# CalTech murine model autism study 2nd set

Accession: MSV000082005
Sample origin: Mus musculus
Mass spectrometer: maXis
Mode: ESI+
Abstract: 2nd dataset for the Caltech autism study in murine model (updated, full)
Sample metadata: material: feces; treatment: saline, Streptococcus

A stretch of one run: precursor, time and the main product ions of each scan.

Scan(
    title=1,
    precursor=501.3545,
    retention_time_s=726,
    mass_to_charge=[95.0862, 108.0152, 145.0938, 192.1766, 203.1193, 209.1302, 212.1678, 265.0734, 282.2581, 300.2801, 450.1343, 487.3752, 490.7917, 498.2921, 498.3758, 498.4368, 498.4652, 498.4944, 499.3238, 499.4802, 499.7792, 501.3568],
    rel=[15, 25, 16, 12, 14, 13, 14, 18, 17, 15, 15, 15, 16, 14, 19, 14, 26, 29, 37, 25, 14, 100]
)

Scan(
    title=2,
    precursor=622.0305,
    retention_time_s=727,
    mass_to_charge=[119.0864, 258.2307, 274.9156, 303.1521, 310.3207, 326.3031, 329.9555, 331.9512, 339.2924, 415.9810, 540.0274, 600.5073, 601.4561, 603.4861, 618.4498, 618.5082, 619.3646, 619.4427, 619.4943, 620.3654, 620.4286, 622.0293],
    rel=[5, 4, 4, 4, 4, 5, 6, 7, 4, 4, 4, 5, 5, 5, 6, 14, 20, 11, 16, 8, 6, 100]
)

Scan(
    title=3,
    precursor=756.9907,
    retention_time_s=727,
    mass_to_charge=[87.0433, 117.0916, 147.1177, 184.0685, 200.1286, 262.2224, 313.2671, 314.2718, 316.2015, 337.1029, 416.2836, 573.4890, 675.9464, 733.4872, 733.9896, 753.5021, 753.5254, 753.5870, 754.0164, 754.5161, 755.0136, 756.9944],
    rel=[15, 4, 3, 9, 4, 3, 4, 3, 5, 3, 3, 3, 4, 4, 7, 3, 3, 4, 34, 25, 11, 100]
)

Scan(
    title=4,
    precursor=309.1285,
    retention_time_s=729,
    mass_to_charge=[125.1332, 139.1483, 159.1176, 166.9979, 168.1307, 185.1509, 189.9946, 213.0168, 243.2115, 251.1724, 257.7816, 269.2999, 270.2715, 289.2585, 293.1224, 295.1182, 307.1870, 307.2294, 307.2759, 309.1278],
    rel=[9, 8, 6, 15, 9, 10, 7, 8, 8, 11, 11, 9, 13, 10, 15, 7, 7, 7, 12, 100]
)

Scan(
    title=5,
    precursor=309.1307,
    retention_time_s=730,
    mass_to_charge=[99.0795, 137.0338, 147.0824, 151.1449, 177.1635, 186.0152, 199.9888, 207.2121, 237.0103, 258.8594, 268.3117, 295.0913, 307.1583, 307.1938, 309.1277],
    rel=[8, 10, 7, 7, 9, 13, 7, 11, 9, 7, 6, 9, 5, 5, 100]
)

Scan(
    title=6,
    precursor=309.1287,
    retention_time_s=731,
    mass_to_charge=[109.0993, 111.1084, 113.1354, 164.0039, 196.8696, 203.8858, 225.0614, 247.2374, 249.1628, 263.0812, 270.2901, 270.3247, 291.0324, 291.1779, 307.0555, 307.1499, 307.2585, 309.1290],
    rel=[5, 6, 11, 9, 5, 8, 6, 4, 7, 6, 5, 10, 5, 5, 8, 6, 17, 100]
)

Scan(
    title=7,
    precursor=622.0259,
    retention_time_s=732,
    mass_to_charge=[137.0557, 159.1151, 214.0698, 289.2074, 303.2307, 348.2567, 352.8999, 502.4079, 558.0241, 602.4836, 604.4808, 618.5189, 619.1186, 619.2780, 619.3718, 619.4461, 619.5180, 620.1163, 620.3719, 620.4644, 620.5200, 622.0252],
    rel=[5, 6, 6, 6, 15, 8, 5, 6, 6, 6, 8, 9, 41, 7, 28, 19, 48, 17, 14, 11, 16, 100]
)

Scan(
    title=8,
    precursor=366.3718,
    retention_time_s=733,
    mass_to_charge=[85.0993, 97.0647, 97.1013, 128.1035, 157.1000, 165.1661, 167.0887, 167.1304, 183.0798, 186.0719, 225.1392, 270.1363, 313.8084, 324.1978, 329.0312, 341.1740, 347.1808, 347.3123, 349.2830, 349.3369, 356.2119, 366.3727],
    rel=[9, 11, 21, 16, 11, 9, 9, 10, 11, 10, 11, 13, 11, 13, 15, 13, 10, 11, 11, 15, 13, 100]
)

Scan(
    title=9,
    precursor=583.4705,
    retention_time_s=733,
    mass_to_charge=[128.0513, 143.0331, 158.1290, 235.1293, 254.2803, 295.2018, 323.2831, 411.3717, 440.1728, 461.3824, 473.3651, 483.3767, 544.5078, 550.5204, 562.5013, 563.4870, 565.4514, 580.3943, 580.4600, 581.4511, 581.5560, 583.4741],
    rel=[11, 10, 7, 17, 8, 7, 10, 11, 11, 12, 8, 10, 10, 10, 18, 8, 9, 17, 25, 39, 7, 100]
)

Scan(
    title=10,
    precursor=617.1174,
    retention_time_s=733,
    mass_to_charge=[151.1097, 223.0594, 225.0422, 226.0405, 227.0428, 285.0061, 297.0792, 299.0612, 300.0602, 301.0579, 302.0597, 339.2856, 355.0417, 356.0648, 357.0663, 375.0779, 601.4516, 614.4114, 615.3611, 615.4127, 615.4684, 617.1182],
    rel=[4, 10, 17, 10, 13, 4, 17, 28, 16, 16, 4, 5, 4, 7, 11, 5, 4, 24, 4, 9, 10, 100]
)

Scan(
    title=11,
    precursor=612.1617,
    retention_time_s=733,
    mass_to_charge=[223.0610, 224.0646, 225.0430, 226.0419, 266.9948, 281.0500, 283.0336, 285.0064, 297.0816, 298.0785, 299.0610, 300.0623, 301.0611, 308.2918, 355.0681, 356.0691, 357.0689, 371.1057, 591.5035, 609.4848, 609.5423, 612.1587],
    rel=[56, 10, 46, 16, 11, 11, 15, 27, 59, 16, 100, 24, 18, 14, 42, 26, 21, 17, 10, 10, 15, 11]
)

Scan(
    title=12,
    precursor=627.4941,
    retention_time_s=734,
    mass_to_charge=[106.0465, 123.1176, 145.0584, 173.0660, 197.0787, 203.1260, 251.2340, 256.1393, 280.2236, 280.2686, 282.2791, 294.2240, 308.2619, 413.2985, 522.4569, 609.4883, 610.4581, 624.4094, 624.4633, 624.5682, 625.4847, 627.4944],
    rel=[17, 7, 9, 9, 12, 11, 12, 8, 15, 9, 8, 7, 20, 9, 12, 21, 10, 13, 20, 10, 76, 100]
)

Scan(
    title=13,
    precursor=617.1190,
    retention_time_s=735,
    mass_to_charge=[149.1337, 190.9996, 223.0647, 225.0466, 226.0420, 227.0387, 297.0781, 298.0755, 299.0671, 300.0632, 301.0593, 302.0610, 356.0711, 357.0685, 362.2161, 600.4766, 614.1578, 614.4178, 614.5094, 615.4200, 615.4844, 617.1174],
    rel=[5, 3, 9, 11, 5, 6, 7, 8, 17, 9, 10, 5, 4, 10, 4, 4, 7, 30, 5, 20, 6, 100]
)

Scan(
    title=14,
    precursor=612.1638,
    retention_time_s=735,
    mass_to_charge=[207.0339, 209.0114, 223.0624, 224.0611, 225.0430, 226.0440, 227.0390, 281.0518, 283.0268, 285.0105, 297.0809, 298.0832, 299.0616, 300.0620, 301.0641, 355.0688, 356.0700, 357.0744, 371.1026, 373.0786, 374.0818, 609.4750],
    rel=[8, 8, 41, 13, 48, 14, 11, 14, 9, 23, 73, 25, 100, 23, 14, 56, 19, 9, 10, 13, 11, 7]
)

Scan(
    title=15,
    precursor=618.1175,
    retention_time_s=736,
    mass_to_charge=[87.0453, 135.1159, 224.0628, 225.0610, 227.0401, 293.2059, 300.0763, 301.0603, 337.2762, 356.0720, 357.0674, 358.0655, 393.9713, 573.3600, 600.5110, 614.4208, 615.3392, 615.4199, 615.4725, 615.5223, 616.4276, 618.1158],
    rel=[7, 8, 10, 8, 6, 7, 11, 17, 7, 12, 7, 6, 6, 6, 6, 9, 7, 27, 22, 10, 10, 100]
)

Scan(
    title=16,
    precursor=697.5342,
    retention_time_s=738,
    mass_to_charge=[87.0435, 99.0704, 121.0992, 132.1108, 135.1189, 137.1302, 159.1448, 264.2737, 311.2358, 323.2526, 359.2815, 425.3419, 520.5134, 599.5090, 693.3129, 694.3631, 694.4850, 694.5632, 695.4960, 695.5343, 695.9714, 697.5399],
    rel=[10, 7, 5, 6, 6, 7, 6, 6, 5, 9, 5, 5, 7, 7, 5, 5, 8, 8, 20, 24, 7, 100]
)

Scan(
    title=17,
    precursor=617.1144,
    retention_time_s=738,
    mass_to_charge=[167.9983, 195.1361, 207.0632, 215.0217, 219.1724, 223.0632, 226.0400, 266.9955, 300.0613, 301.0573, 337.1658, 338.1869, 348.2561, 355.0767, 356.0674, 357.0753, 477.2870, 585.4938, 614.4174, 614.5238, 615.4024, 617.1176],
    rel=[11, 12, 11, 12, 11, 26, 15, 13, 22, 15, 19, 12, 14, 15, 16, 13, 11, 14, 87, 12, 54, 100]
)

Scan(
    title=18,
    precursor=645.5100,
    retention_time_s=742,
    mass_to_charge=[156.9897, 213.9295, 231.9383, 236.9513, 254.9563, 279.2343, 321.2311, 337.2359, 355.2668, 490.2047, 523.2338, 564.2662, 598.4207, 613.4491, 628.4332, 628.4908, 629.4728, 642.4523, 642.4987, 643.4426, 643.4915, 645.5096],
    rel=[3, 6, 5, 4, 8, 5, 3, 8, 3, 2, 2, 4, 2, 3, 3, 6, 3, 6, 6, 8, 27, 100]
)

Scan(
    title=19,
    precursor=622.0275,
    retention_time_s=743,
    mass_to_charge=[135.1136, 203.0262, 237.2188, 253.2207, 279.2242, 339.3326, 387.3331, 393.9674, 434.4105, 540.0013, 573.3661, 604.4568, 605.5103, 606.5162, 618.5022, 619.3640, 619.4097, 619.4922, 620.3681, 620.4453, 620.5016, 622.0281],
    rel=[11, 6, 6, 6, 10, 7, 6, 6, 6, 14, 8, 7, 8, 6, 8, 36, 17, 21, 19, 8, 6, 100]
)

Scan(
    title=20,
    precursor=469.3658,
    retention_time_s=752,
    mass_to_charge=[111.0527, 128.1057, 172.0746, 173.0829, 186.0886, 188.1028, 201.1110, 202.1197, 216.1377, 217.1461, 244.2621, 283.0563, 334.3441, 368.8713, 429.3809, 431.0092, 466.4808, 466.5369, 467.3454, 467.5375, 467.7831, 469.3639],
    rel=[2, 2, 4, 7, 2, 4, 25, 3, 53, 4, 16, 3, 4, 3, 2, 2, 5, 18, 3, 4, 2, 100]
)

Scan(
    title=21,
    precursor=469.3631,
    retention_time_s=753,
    mass_to_charge=[81.0683, 111.1174, 156.0767, 167.1494, 172.0742, 201.1136, 203.1134, 216.1378, 225.0805, 239.1403, 244.2618, 245.2644, 292.2336, 299.2615, 307.1911, 377.3472, 393.4066, 452.3285, 465.3538, 466.5309, 467.5298, 469.3628],
    rel=[3, 3, 3, 3, 6, 46, 3, 40, 3, 3, 14, 5, 4, 3, 3, 3, 4, 4, 3, 23, 12, 100]
)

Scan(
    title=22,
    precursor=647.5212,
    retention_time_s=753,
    mass_to_charge=[109.1033, 115.9607, 117.9589, 151.1143, 213.9258, 231.9377, 233.9372, 236.9415, 254.9562, 256.9486, 336.1586, 363.2441, 365.2651, 367.2919, 564.2628, 608.5609, 609.5491, 632.4691, 644.4976, 645.3863, 645.4984, 647.5210],
    rel=[6, 3, 3, 3, 4, 8, 3, 5, 10, 4, 3, 3, 16, 3, 5, 3, 3, 4, 7, 3, 24, 100]
)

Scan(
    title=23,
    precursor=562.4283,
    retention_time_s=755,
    mass_to_charge=[264.2712, 280.0973, 282.2791, 294.1128, 295.1181, 308.1278, 309.1292, 322.1461, 350.1740, 364.1950, 378.2029, 392.2215, 406.2398, 420.2532, 504.3541, 542.4781, 543.4893, 546.3964, 548.4073, 559.3821, 560.5201, 562.4257],
    rel=[6, 5, 4, 17, 11, 22, 4, 5, 5, 6, 7, 7, 7, 4, 3, 4, 4, 6, 5, 11, 4, 100]
)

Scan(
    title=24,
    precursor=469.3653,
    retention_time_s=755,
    mass_to_charge=[135.0868, 159.1499, 172.0815, 190.0084, 190.0291, 201.1194, 207.1009, 216.1376, 217.1420, 227.1237, 244.2613, 245.2661, 258.1061, 285.1741, 289.0643, 447.3978, 466.4850, 466.5313, 467.3418, 467.4991, 467.5259, 469.3654],
    rel=[3, 3, 3, 3, 4, 10, 8, 40, 10, 4, 15, 3, 3, 4, 3, 4, 4, 14, 6, 5, 6, 100]
)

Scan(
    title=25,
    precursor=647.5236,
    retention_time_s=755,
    mass_to_charge=[115.0716, 115.9642, 117.0970, 171.1206, 187.0394, 231.1714, 237.9542, 238.9438, 254.9549, 365.2697, 373.2750, 396.2327, 406.2823, 459.2867, 479.2253, 613.4865, 626.5068, 644.4639, 644.5037, 644.5645, 645.4985, 647.5228],
    rel=[6, 3, 4, 3, 8, 3, 4, 4, 8, 11, 4, 4, 4, 5, 7, 4, 3, 6, 11, 3, 19, 100]
)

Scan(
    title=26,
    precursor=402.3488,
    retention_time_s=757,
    mass_to_charge=[98.9807, 111.0411, 124.0603, 136.0313, 136.0534, 137.0595, 138.0665, 150.0689, 162.0687, 176.0801, 177.0173, 177.0900, 178.0968, 190.9529, 242.1013, 245.7467, 355.2042, 355.2655, 360.2021, 383.3797, 400.3238, 402.3493],
    rel=[2, 1, 2, 1, 5, 15, 5, 6, 1, 3, 1, 15, 2, 1, 1, 2, 1, 1, 2, 1, 2, 100]
)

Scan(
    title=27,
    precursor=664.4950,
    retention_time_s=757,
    mass_to_charge=[109.0995, 264.1762, 299.2541, 334.2366, 334.3094, 371.2396, 421.2774, 422.2608, 435.2872, 523.4714, 524.4741, 525.4800, 576.4551, 602.4818, 646.4927, 661.1830, 661.4299, 661.4975, 662.5028, 662.5377, 662.5833, 664.4966],
    rel=[6, 6, 5, 6, 5, 4, 7, 5, 10, 82, 20, 6, 13, 5, 8, 5, 6, 15, 11, 8, 7, 100]
)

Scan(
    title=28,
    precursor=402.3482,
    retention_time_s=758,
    mass_to_charge=[86.0918, 121.0651, 136.0498, 137.0568, 138.0650, 149.0579, 150.0672, 151.0695, 160.0833, 177.0898, 178.0928, 179.0951, 205.1162, 207.0807, 276.2158, 310.8524, 344.1147, 360.2711, 362.8871, 400.2273, 400.3255, 402.3472],
    rel=[2, 1, 14, 20, 7, 1, 4, 2, 2, 10, 3, 2, 2, 2, 1, 2, 1, 2, 2, 2, 5, 100]
)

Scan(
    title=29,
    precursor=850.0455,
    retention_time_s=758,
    mass_to_charge=[175.1239, 203.1290, 233.1687, 261.1703, 555.3915, 675.9162, 684.6501, 685.6583, 722.5025, 723.4993, 794.5448, 808.0020, 809.0031, 810.0095, 834.5858, 835.5906, 836.6041, 846.5834, 847.5213, 847.6219, 847.7201, 850.0454],
    rel=[7, 8, 7, 7, 22, 7, 10, 9, 13, 7, 7, 100, 26, 11, 35, 14, 12, 11, 7, 7, 11, 31]
)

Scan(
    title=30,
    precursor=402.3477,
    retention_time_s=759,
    mass_to_charge=[107.0455, 123.1144, 124.0460, 136.0494, 137.0593, 138.0664, 149.0584, 150.0632, 152.0825, 163.0709, 177.0888, 178.0906, 191.1060, 195.1264, 217.1429, 219.1286, 276.1287, 370.7216, 400.2396, 400.3085, 400.3597, 402.3481],
    rel=[2, 3, 2, 4, 22, 14, 3, 4, 2, 2, 9, 9, 4, 2, 2, 2, 3, 2, 2, 3, 2, 100]
)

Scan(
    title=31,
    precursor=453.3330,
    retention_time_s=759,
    mass_to_charge=[98.9837, 109.0988, 155.0115, 168.0850, 175.0282, 175.8865, 183.0421, 187.0348, 188.0415, 188.2144, 205.0457, 218.1497, 227.1241, 229.0607, 241.1346, 311.1458, 314.1677, 327.3120, 335.7343, 341.2561, 435.2726, 453.3344],
    rel=[3, 3, 8, 4, 3, 2, 17, 85, 4, 4, 3, 3, 3, 3, 3, 3, 3, 2, 3, 3, 3, 100]
)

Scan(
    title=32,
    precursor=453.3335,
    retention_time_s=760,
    mass_to_charge=[127.0115, 155.0081, 183.0396, 186.9896, 187.0356, 188.0389, 205.0439, 229.0504, 357.9804, 449.7410, 451.1628, 451.2147, 451.2507, 451.2923, 451.3918, 453.3337],
    rel=[1, 1, 3, 1, 42, 2, 3, 1, 1, 1, 1, 1, 1, 1, 1, 100]
)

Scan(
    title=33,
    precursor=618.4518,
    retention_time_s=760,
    mass_to_charge=[320.1257, 321.1402, 322.1389, 333.1331, 334.1384, 335.1544, 336.1572, 361.1613, 476.3915, 584.4228, 585.4187, 586.4188, 600.4412, 601.4399, 615.4559, 615.4852, 615.5309, 615.5778, 616.4184, 616.4725, 616.5881, 618.4540],
    rel=[17, 12, 18, 21, 13, 17, 17, 17, 21, 12, 23, 12, 95, 82, 12, 12, 15, 39, 15, 100, 17, 57]
)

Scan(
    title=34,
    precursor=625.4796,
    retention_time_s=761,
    mass_to_charge=[145.0593, 185.0251, 217.1427, 245.9377, 246.7984, 412.3320, 413.3749, 413.9750, 457.3271, 475.9937, 477.9946, 578.4597, 606.4529, 622.0291, 622.4413, 622.5211, 623.0303, 623.3863, 623.4680, 623.5041, 623.7080, 625.4801],
    rel=[7, 3, 3, 4, 3, 3, 3, 3, 7, 4, 3, 3, 7, 41, 7, 6, 13, 8, 14, 18, 3, 100]
)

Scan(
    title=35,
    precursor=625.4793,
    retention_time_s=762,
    mass_to_charge=[131.0845, 145.0582, 175.0834, 184.9225, 246.9241, 331.9524, 399.2824, 401.3417, 415.3772, 457.3280, 558.0223, 574.4870, 590.5317, 606.4323, 622.0256, 622.4608, 622.5319, 623.0389, 623.3886, 623.5088, 623.7395, 625.4797],
    rel=[2, 2, 2, 1, 2, 1, 1, 2, 1, 2, 2, 2, 1, 3, 21, 2, 3, 6, 2, 4, 2, 100]
)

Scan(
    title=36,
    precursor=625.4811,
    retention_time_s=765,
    mass_to_charge=[101.0717, 105.0685, 149.1355, 245.9317, 247.1338, 247.1658, 313.2026, 345.1995, 351.2136, 393.9658, 407.3657, 540.0035, 587.4949, 621.7668, 622.0254, 622.4434, 622.4890, 622.5461, 623.0356, 623.4641, 623.5236, 625.4796],
    rel=[2, 2, 2, 2, 1, 1, 1, 1, 2, 2, 1, 3, 2, 2, 18, 5, 3, 3, 7, 4, 1, 100]
)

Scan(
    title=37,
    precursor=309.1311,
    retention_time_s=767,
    mass_to_charge=[87.0403, 138.0759, 154.0741, 173.0677, 186.0844, 205.0148, 270.2740, 275.0301, 289.1049, 291.1928, 292.1952, 297.0263, 307.1911, 307.2668, 309.1304],
    rel=[5, 6, 3, 6, 4, 4, 4, 5, 5, 7, 5, 5, 5, 4, 100]
)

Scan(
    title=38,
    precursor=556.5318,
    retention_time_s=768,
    mass_to_charge=[95.0853, 142.9385, 252.2688, 253.2729, 266.2856, 268.2678, 270.2513, 270.2779, 271.2831, 288.2858, 520.5056, 521.5086, 538.3887, 538.5147, 539.5242, 553.3066, 553.3527, 553.5129, 553.8463, 554.3574, 554.4310, 556.5302],
    rel=[5, 4, 4, 3, 2, 6, 3, 15, 5, 3, 8, 4, 2, 40, 11, 3, 4, 3, 2, 3, 5, 100]
)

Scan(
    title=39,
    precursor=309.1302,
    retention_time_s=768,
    mass_to_charge=[95.0800, 113.1319, 138.8896, 145.0939, 229.1968, 232.0420, 252.2312, 255.2434, 261.1055, 268.2186, 270.2690, 275.1239, 275.2927, 277.0923, 293.1862, 309.1308],
    rel=[6, 5, 4, 8, 5, 3, 5, 9, 5, 7, 6, 6, 3, 4, 6, 100]
)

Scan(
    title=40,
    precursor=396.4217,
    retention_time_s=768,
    mass_to_charge=[95.0933, 139.9892, 145.0991, 157.1197, 159.1104, 206.0741, 207.9989, 214.2163, 215.0474, 215.2184, 240.2449, 249.2559, 284.2999, 297.1357, 316.6589, 349.3012, 358.7187, 369.1639, 370.9868, 371.1898, 372.9828, 396.4204],
    rel=[4, 2, 2, 2, 2, 2, 2, 13, 3, 2, 2, 2, 2, 2, 4, 3, 2, 2, 2, 3, 3, 100]
)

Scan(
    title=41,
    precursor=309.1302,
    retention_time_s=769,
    mass_to_charge=[200.0272, 248.2501, 293.2093, 307.1721, 307.2678, 307.3011],
    rel=[71, 82, 57, 100, 82, 43]
)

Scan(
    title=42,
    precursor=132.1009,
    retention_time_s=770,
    mass_to_charge=[86.0977, 87.1013, 88.0041, 97.0103, 98.0069, 106.0117, 111.0222, 112.0170, 115.9618, 116.9703, 120.0205, 121.0252, 121.9654, 132.0984],
    rel=[52, 8, 11, 31, 19, 13, 29, 13, 22, 14, 15, 14, 17, 100]
)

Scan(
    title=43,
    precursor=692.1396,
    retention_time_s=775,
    mass_to_charge=[223.0616, 224.0717, 225.0423, 226.0432, 227.0401, 299.0620, 300.0652, 301.0624, 302.0571, 303.0557, 355.0660, 356.0647, 357.0656, 358.0646, 373.0936, 374.0985, 688.1702, 689.1842, 689.5152, 690.1783, 690.5303, 692.1367],
    rel=[10, 8, 14, 13, 13, 25, 9, 12, 9, 8, 8, 21, 12, 8, 8, 11, 7, 33, 16, 21, 8, 100]
)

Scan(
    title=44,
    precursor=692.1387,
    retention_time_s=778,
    mass_to_charge=[223.0653, 224.0649, 225.0420, 226.0423, 287.0022, 299.0673, 300.0674, 301.0568, 302.0569, 355.0730, 356.0731, 357.0634, 358.0680, 372.0992, 373.0997, 374.0970, 375.0815, 689.1817, 689.4442, 689.5038, 690.1808, 692.1358],
    rel=[9, 4, 12, 7, 5, 6, 13, 16, 5, 6, 7, 17, 10, 7, 14, 5, 5, 8, 7, 5, 7, 100]
)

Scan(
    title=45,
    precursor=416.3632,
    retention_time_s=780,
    mass_to_charge=[83.0838, 122.0714, 123.0811, 135.0789, 136.0844, 138.0703, 149.0414, 150.0671, 151.0752, 152.0792, 165.0977, 177.0878, 191.1050, 192.1083, 205.1172, 416.3635],
    rel=[1, 5, 3, 1, 1, 1, 1, 20, 52, 5, 2, 2, 11, 2, 1, 100]
)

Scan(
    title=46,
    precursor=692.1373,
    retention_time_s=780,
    mass_to_charge=[223.0610, 224.0666, 225.0433, 226.0411, 227.0398, 297.0815, 299.0624, 300.0558, 301.0597, 302.0603, 355.2580, 356.0703, 357.0595, 358.0733, 371.0932, 373.0965, 375.0938, 689.1960, 689.4495, 689.5064, 690.5787, 692.1353],
    rel=[16, 16, 14, 8, 7, 8, 10, 10, 13, 9, 8, 12, 8, 11, 12, 26, 8, 9, 11, 10, 8, 100]
)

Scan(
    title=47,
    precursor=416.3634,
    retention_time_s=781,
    mass_to_charge=[122.0684, 123.0803, 135.0815, 137.0575, 138.0656, 150.0656, 151.0745, 152.0789, 163.0788, 163.1161, 173.0943, 176.0812, 177.0906, 187.1132, 191.1070, 205.1203, 206.1256, 238.8643, 373.3125, 397.3371, 401.3443, 416.3637],
    rel=[1, 2, 3, 2, 2, 15, 58, 8, 2, 1, 2, 2, 7, 1, 13, 2, 1, 1, 2, 1, 1, 100]
)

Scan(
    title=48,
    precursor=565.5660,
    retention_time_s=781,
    mass_to_charge=[202.1211, 281.2948, 282.2784, 283.2802, 295.2225, 298.2702, 299.3052, 300.3064, 309.3268, 310.3097, 311.3122, 312.3149, 327.3362, 328.3396, 548.4081, 549.4144, 550.4135, 562.3284, 562.4435, 563.3724, 563.4454, 565.5674],
    rel=[3, 14, 94, 15, 3, 3, 20, 5, 11, 84, 15, 3, 20, 6, 20, 10, 3, 2, 30, 5, 12, 100]
)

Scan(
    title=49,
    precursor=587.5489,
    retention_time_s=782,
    mass_to_charge=[97.1064, 125.0986, 159.1182, 174.0888, 177.1609, 202.1188, 235.1650, 264.2697, 265.1232, 266.8504, 342.2570, 385.1911, 434.2762, 546.3970, 574.4277, 575.4285, 576.4270, 584.1671, 584.9958, 585.4922, 585.9088, 587.5502],
    rel=[2, 1, 2, 1, 2, 4, 2, 2, 1, 2, 2, 2, 1, 2, 25, 9, 1, 2, 2, 14, 1, 100]
)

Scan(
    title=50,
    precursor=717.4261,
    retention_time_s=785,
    mass_to_charge=[87.0410, 151.1135, 193.1562, 221.1515, 228.1471, 243.1324, 364.1839, 441.2193, 442.2241, 497.1857, 497.2784, 498.2814, 499.2881, 515.2875, 538.2988, 636.3716, 714.5315, 715.4495, 715.5591, 717.4239],
    rel=[2, 5, 6, 4, 3, 2, 2, 7, 4, 2, 95, 30, 3, 2, 3, 2, 7, 3, 3, 100]
)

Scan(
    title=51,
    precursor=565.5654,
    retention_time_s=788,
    mass_to_charge=[202.1205, 264.2663, 265.2731, 280.2601, 281.2953, 282.2787, 283.2811, 299.2779, 299.3078, 309.3262, 310.3094, 311.3152, 313.2700, 327.3333, 328.3479, 544.5065, 545.5126, 548.4110, 562.3231, 562.4288, 563.4107, 565.5673],
    rel=[5, 19, 6, 4, 12, 87, 29, 4, 20, 18, 86, 22, 5, 12, 4, 16, 5, 14, 4, 5, 6, 100]
)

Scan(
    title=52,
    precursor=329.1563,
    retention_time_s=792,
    mass_to_charge=[140.1127, 164.1501, 170.1580, 230.8695, 236.7946, 242.0889, 245.2223, 252.9076, 258.8853, 261.1368, 261.9089, 263.8918, 264.8833, 279.9038, 280.9098, 281.8199, 305.9771, 310.2814, 325.3594, 327.0971, 327.1708, 329.1595],
    rel=[11, 11, 9, 14, 12, 15, 11, 14, 12, 11, 11, 21, 9, 8, 12, 8, 7, 11, 10, 12, 8, 100]
)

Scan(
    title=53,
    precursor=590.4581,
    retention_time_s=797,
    mass_to_charge=[202.1212, 278.1189, 294.1113, 295.1152, 308.1304, 309.1306, 322.1431, 350.1746, 364.1867, 378.2018, 392.2181, 393.2243, 406.2345, 420.2518, 421.2616, 434.2694, 448.2841, 574.4211, 575.4337, 587.5463, 588.5495, 590.4572],
    rel=[4, 6, 15, 6, 25, 3, 4, 7, 4, 8, 4, 4, 6, 5, 3, 5, 4, 9, 6, 34, 18, 100]
)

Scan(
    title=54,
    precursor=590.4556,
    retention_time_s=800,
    mass_to_charge=[293.1065, 294.1117, 295.1147, 308.1286, 309.1302, 309.3219, 322.1407, 325.3162, 334.2371, 352.2517, 353.3469, 378.1996, 462.2986, 558.4207, 574.4243, 576.4401, 587.5074, 587.5492, 588.4429, 588.5048, 588.5522, 590.4566],
    rel=[7, 25, 9, 20, 6, 7, 9, 7, 6, 6, 11, 7, 7, 9, 14, 14, 26, 61, 28, 7, 22, 100]
)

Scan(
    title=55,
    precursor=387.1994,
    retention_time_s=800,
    mass_to_charge=[84.0855, 109.0731, 144.0750, 165.0639, 175.1125, 179.0968, 220.1292, 262.9496, 265.9953, 313.2508, 323.0857, 339.3483, 341.1905, 342.1439, 348.1203, 367.2214, 374.2298, 385.1952, 385.2520, 385.3075, 385.3466, 387.1996],
    rel=[3, 5, 3, 2, 5, 5, 3, 5, 3, 5, 3, 13, 11, 5, 5, 2, 5, 13, 27, 7, 4, 100]
)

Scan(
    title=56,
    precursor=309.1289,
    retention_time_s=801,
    mass_to_charge=[90.0609, 97.0994, 121.1006, 123.1297, 140.0660, 202.1253, 255.0234, 263.0856, 266.2770, 268.9938, 290.8586, 307.1454, 309.1298],
    rel=[6, 3, 8, 8, 5, 4, 4, 13, 4, 4, 5, 9, 100]
)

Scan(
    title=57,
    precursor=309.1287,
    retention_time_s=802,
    mass_to_charge=[79.0532, 115.0965, 134.0702, 135.9573, 172.0566, 205.1604, 207.0649, 212.1392, 219.1279, 240.2432, 250.2145, 268.2952, 290.2585, 307.1875, 307.3118, 309.1290],
    rel=[3, 4, 5, 4, 5, 4, 6, 4, 4, 7, 4, 4, 4, 3, 4, 100]
)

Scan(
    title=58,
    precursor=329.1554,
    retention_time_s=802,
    mass_to_charge=[116.9722, 118.9556, 130.0900, 135.0014, 178.8608, 183.1297, 189.1294, 225.1109, 232.8681, 243.0881, 253.8983, 255.8974, 263.8881, 275.2183, 281.9011, 282.2879, 286.3221, 305.9776, 311.2995, 313.2706, 327.1441, 329.1552],
    rel=[7, 9, 7, 9, 11, 14, 8, 10, 7, 9, 9, 9, 13, 9, 13, 12, 10, 8, 13, 13, 9, 100]
)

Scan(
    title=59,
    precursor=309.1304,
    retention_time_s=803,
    mass_to_charge=[111.1203, 140.9619, 181.1241, 237.0303, 239.0272, 270.2864, 271.2810, 281.0917, 307.0479, 307.2466, 309.1276],
    rel=[5, 9, 6, 5, 6, 6, 6, 8, 5, 8, 100]
)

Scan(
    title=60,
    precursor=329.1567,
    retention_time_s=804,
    mass_to_charge=[113.0556, 156.9976, 158.9311, 158.9647, 159.0810, 169.1943, 192.1349, 194.8473, 221.2259, 235.1632, 239.2348, 263.8864, 265.2494, 265.8864, 281.8968, 282.2356, 283.1486, 299.2741, 307.9573, 327.1654, 327.2415, 329.1577],
    rel=[8, 10, 7, 11, 8, 11, 9, 8, 10, 10, 25, 24, 8, 14, 10, 8, 25, 8, 11, 7, 10, 100]
)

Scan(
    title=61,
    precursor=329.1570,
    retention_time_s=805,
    mass_to_charge=[81.9245, 87.0436, 115.1128, 128.1071, 129.0703, 197.0857, 231.2016, 233.0591, 235.8854, 239.8853, 240.2372, 258.8869, 263.8481, 264.8904, 280.9026, 281.8881, 283.1529, 289.1882, 311.3091, 314.0805, 327.3889, 329.1559],
    rel=[10, 15, 11, 12, 9, 13, 12, 10, 11, 11, 11, 9, 17, 11, 18, 19, 12, 11, 13, 11, 14, 100]
)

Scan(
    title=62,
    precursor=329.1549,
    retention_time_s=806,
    mass_to_charge=[109.1017, 129.0804, 153.0243, 181.1646, 194.8544, 202.0434, 221.2312, 222.8511, 222.8739, 259.8882, 263.8842, 265.2513, 265.8867, 281.9046, 283.1440, 287.9595, 299.0627, 305.9506, 327.0627, 327.2146, 327.2520, 329.1551],
    rel=[6, 5, 4, 4, 6, 6, 5, 5, 8, 6, 5, 5, 5, 10, 7, 5, 6, 4, 4, 11, 8, 100]
)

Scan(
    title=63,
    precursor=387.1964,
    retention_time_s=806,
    mass_to_charge=[97.0658, 118.9731, 132.9890, 165.1332, 196.1590, 218.9667, 261.1671, 287.1439, 299.1468, 304.9250, 335.1477, 341.1311, 341.1886, 353.2608, 369.1621, 369.7750, 371.2340, 385.1857, 385.2245, 385.2595, 387.1958],
    rel=[6, 10, 9, 5, 4, 6, 9, 5, 5, 5, 6, 8, 8, 5, 4, 5, 5, 8, 5, 45, 100]
)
